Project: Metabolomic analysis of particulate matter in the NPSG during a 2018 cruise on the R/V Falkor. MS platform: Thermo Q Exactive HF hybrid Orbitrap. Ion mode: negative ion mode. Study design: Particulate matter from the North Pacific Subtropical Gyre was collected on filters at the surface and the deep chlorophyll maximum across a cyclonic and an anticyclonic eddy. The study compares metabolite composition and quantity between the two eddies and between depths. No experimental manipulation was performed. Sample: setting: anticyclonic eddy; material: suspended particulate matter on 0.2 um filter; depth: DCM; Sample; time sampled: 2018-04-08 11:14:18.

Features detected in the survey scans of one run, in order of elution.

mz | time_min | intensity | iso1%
274.909 | 18.45 | 9.2e4 | -
140.046 | 18.47 | 2.2e5 | -
111.044 | 18.47 | 9.3e4 | -
61.009 | 18.48 | 1.7e5 | -
72.008 | 18.48 | 1.2e5 | -
97.065 | 18.48 | 8.8e4 | -
213.149 | 18.48 | 8.2e4 | -
123.901 | 18.50 | 2.4e5 | -
226.054 | 18.50 | 1.3e5 | -
138.019 | 18.50 | 1.2e5 | -
164.939 | 18.50 | 1.2e5 | -
87.019 | 18.50 | 1.1e5 | -
68.995 | 18.53 | 1.3e5 | -
113.023 | 18.54 | 1.1e5 | -
60.869 | 18.56 | 6.1e5 | -
61.027 | 18.56 | 2.5e5 | -
72.992 | 18.56 | 1.2e5 | -
155.070 | 18.56 | 1.1e5 | -
137.046 | 18.56 | 9.9e4 | -
95.979 | 18.57 | 1.1e5 | -
108.056 | 18.59 | 2.0e5 | -
158.046 | 18.59 | 1.7e5 | -
67.029 | 18.59 | 1.6e5 | -
117.003 | 18.59 | 1.5e5 | -
215.093 | 18.59 | 1.4e5 | -
174.067 | 18.59 | 1.2e5 | -
179.057 | 18.59 | 1.1e5 | -
61.002 | 18.62 | 4.9e5 | -
213.149 | 18.62 | 1.0e5 | -
96.056 | 18.63 | 1.4e5 | -
165.077 | 18.63 | 1.2e5 | -
193.073 | 18.63 | 1.2e5 | -
191.093 | 18.63 | 1.2e5 | -
134.960 | 18.63 | 1.2e5 | -
129.018 | 18.65 | 1.3e5 | -
107.037 | 18.65 | 1.2e5 | -
149.962 | 18.65 | 1.2e5 | -
198.078 | 18.67 | 2.6e5 | -
184.062 | 18.67 | 2.1e5 | -
227.329 | 18.67 | 2.0e5 | -
133.059 | 18.67 | 1.6e5 | -
176.046 | 18.67 | 1.4e5 | -
115.003 | 18.67 | 9.4e4 | -
110.043 | 18.68 | 1.1e5 | -
198.956 | 18.68 | 9.4e4 | -
187.097 | 18.70 | 1.1e5 | -
119.060 | 18.71 | 1.1e5 | -
289.129 | 18.71 | 1.0e5 | -
60.974 | 18.73 | 1.8e5 | -
83.993 | 18.74 | 1.1e5 | -
100.039 | 18.76 | 1.5e5 | -
179.057 | 18.77 | 1.0e5 | -
115.075 | 18.82 | 4.0e5 | -
94.004 | 18.82 | 1.4e5 | -
214.934 | 18.82 | 1.2e5 | -
96.056 | 18.82 | 1.2e5 | -
178.062 | 18.85 | 1.9e5 | -
135.030 | 18.85 | 1.3e5 | -
118.040 | 18.86 | 6.9e5 | -
171.067 | 18.86 | 5.9e5 | -
93.008 | 18.86 | 4.4e5 | -
116.024 | 18.86 | 2.4e5 | -
158.035 | 18.86 | 1.4e5 | -
191.093 | 18.86 | 1.4e5 | -
133.059 | 18.88 | 1.4e5 | -
348.870 | 18.88 | 9.2e4 | -
60.869 | 18.89 | 5.0e5 | -
60.016 | 18.89 | 1.4e5 | -
61.009 | 18.91 | 1.8e5 | -
129.018 | 18.91 | 1.0e5 | -
111.044 | 18.91 | 8.7e4 | -
60.979 | 18.93 | 1.1e5 | -
289.130 | 18.93 | 1.0e5 | -
219.088 | 18.96 | 9.4e4 | -
256.947 | 18.96 | 8.7e4 | -
214.933 | 18.96 | 8.6e4 | -
98.966 | 18.97 | 5.1e5 | -
129.055 | 18.97 | 3.9e5 | -
60.975 | 18.97 | 1.5e5 | -
94.963 | 18.97 | 1.4e5 | -
157.051 | 18.99 | 7.0e5 | -
175.062 | 18.99 | 6.3e5 | -
93.008 | 18.99 | 5.3e5 | -
60.870 | 18.99 | 4.6e5 | -
125.035 | 18.99 | 3.6e5 | -
216.089 | 18.99 | 2.6e5 | -
201.077 | 18.99 | 2.3e5 | -
113.035 | 18.99 | 2.3e5 | -
174.067 | 18.99 | 2.2e5 | -
228.089 | 18.99 | 2.1e5 | -
110.024 | 18.99 | 2.1e5 | -
135.055 | 18.99 | 1.8e5 | -
67.029 | 18.99 | 1.8e5 | -
210.078 | 18.99 | 1.6e5 | -
108.056 | 18.99 | 1.6e5 | -
178.062 | 18.99 | 1.5e5 | -
165.077 | 18.99 | 1.5e5 | -
183.067 | 18.99 | 1.4e5 | -
146.054 | 18.99 | 1.4e5 | -
179.057 | 18.99 | 1.4e5 | -
117.003 | 18.99 | 1.1e5 | -
61.027 | 19.00 | 2.5e5 | -
139.050 | 19.00 | 1.9e5 | -
95.979 | 19.02 | 1.3e5 | -
138.030 | 19.03 | 2.3e5 | -
137.046 | 19.03 | 1.1e5 | -
259.119 | 19.03 | 1.0e5 | -
144.974 | 19.05 | 1.4e5 | -
113.060 | 19.05 | 1.1e5 | -
116.933 | 19.05 | 1.0e5 | -
198.956 | 19.08 | 1.1e5 | -
191.975 | 19.08 | 1.0e5 | -
134.960 | 19.08 | 9.3e4 | -
60.869 | 19.09 | 4.2e5 | -
98.035 | 19.12 | 1.4e5 | -
289.130 | 19.12 | 9.6e4 | -
61.017 | 19.15 | 4.9e5 | -
61.009 | 19.17 | 1.6e5 | -
203.057 | 19.18 | 1.3e5 | -
60.870 | 19.20 | 4.9e5 | -
191.057 | 19.20 | 1.8e5 | -
104.024 | 19.20 | 1.5e5 | -
112.039 | 19.20 | 1.1e5 | -
219.088 | 19.22 | 1.3e5 | -
158.008 | 19.22 | 9.8e4 | -
97.065 | 19.22 | 9.4e4 | -
226.054 | 19.23 | 1.1e5 | -
227.330 | 19.25 | 1.7e5 | -
184.937 | 19.25 | 1.6e5 | -
178.062 | 19.25 | 1.5e5 | -
156.056 | 19.25 | 1.3e5 | -
225.089 | 19.25 | 1.2e5 | -
87.019 | 19.25 | 9.8e4 | -
116.933 | 19.25 | 9.3e4 | -
111.019 | 19.26 | 3.2e5 | -
120.019 | 19.26 | 1.6e5 | -
151.050 | 19.26 | 1.3e5 | -
119.060 | 19.26 | 1.2e5 | -
256.947 | 19.26 | 1.1e5 | -
100.003 | 19.26 | 1.1e5 | -
169.051 | 19.26 | 9.5e4 | -
177.041 | 19.26 | 9.0e4 | -
204.089 | 19.28 | 1.5e5 | -
331.000 | 19.28 | 1.4e5 | -
142.040 | 19.28 | 1.3e5 | -
150.959 | 19.28 | 1.2e5 | -
149.035 | 19.28 | 1.1e5 | -
166.054 | 19.28 | 8.9e4 | -
121.040 | 19.29 | 3.9e5 | -
149.046 | 19.29 | 3.6e5 | -
152.046 | 19.29 | 3.1e5 | -
89.013 | 19.29 | 2.4e5 | -
94.004 | 19.29 | 2.0e5 | -
135.055 | 19.29 | 1.8e5 | -
165.077 | 19.29 | 1.7e5 | -
133.059 | 19.29 | 1.5e5 | -
215.093 | 19.29 | 1.5e5 | -
127.050 | 19.29 | 1.5e5 | -
158.046 | 19.29 | 1.4e5 | -
95.979 | 19.29 | 1.1e5 | -
217.073 | 19.29 | 1.1e5 | -
200.057 | 19.29 | 1.0e5 | -
132.019 | 19.29 | 9.7e4 | -
72.992 | 19.31 | 1.7e5 | -
129.018 | 19.31 | 1.5e5 | -
135.030 | 19.31 | 1.5e5 | -
60.974 | 19.31 | 1.5e5 | -
135.944 | 19.32 | 4.4e5 | -
60.016 | 19.32 | 1.6e5 | -
280.984 | 19.32 | 9.7e4 | -
109.941 | 19.34 | 1.5e5 | -
183.067 | 19.34 | 1.1e5 | -
213.149 | 19.37 | 1.2e5 | -
123.901 | 19.38 | 3.0e5 | -
61.027 | 19.38 | 2.8e5 | -
137.940 | 19.38 | 2.6e5 | -
196.062 | 19.38 | 1.4e5 | -
191.093 | 19.38 | 1.4e5 | -
188.057 | 19.38 | 1.4e5 | -
117.055 | 19.38 | 1.4e5 | -
116.927 | 19.38 | 9.6e4 | -
227.326 | 19.40 | 1.9e5 | -
134.035 | 19.41 | 6.7e5 | -
60.870 | 19.41 | 4.2e5 | -
69.008 | 19.41 | 3.2e5 | -
160.062 | 19.41 | 1.5e5 | -
277.130 | 19.41 | 1.5e5 | -
105.959 | 19.41 | 1.2e5 | -
138.019 | 19.41 | 1.0e5 | -
222.915 | 19.49 | 1.3e5 | -
198.956 | 19.49 | 1.2e5 | -
117.003 | 19.49 | 1.1e5 | -
112.984 | 19.51 | 6.1e5 | -
129.055 | 19.51 | 3.6e5 | -
61.008 | 19.52 | 1.5e5 | -
149.962 | 19.52 | 1.0e5 | -
94.992 | 19.54 | 1.7e5 | -
107.037 | 19.54 | 1.0e5 | -
60.967 | 19.58 | 6.1e5 | -
180.989 | 19.58 | 1.6e5 | -
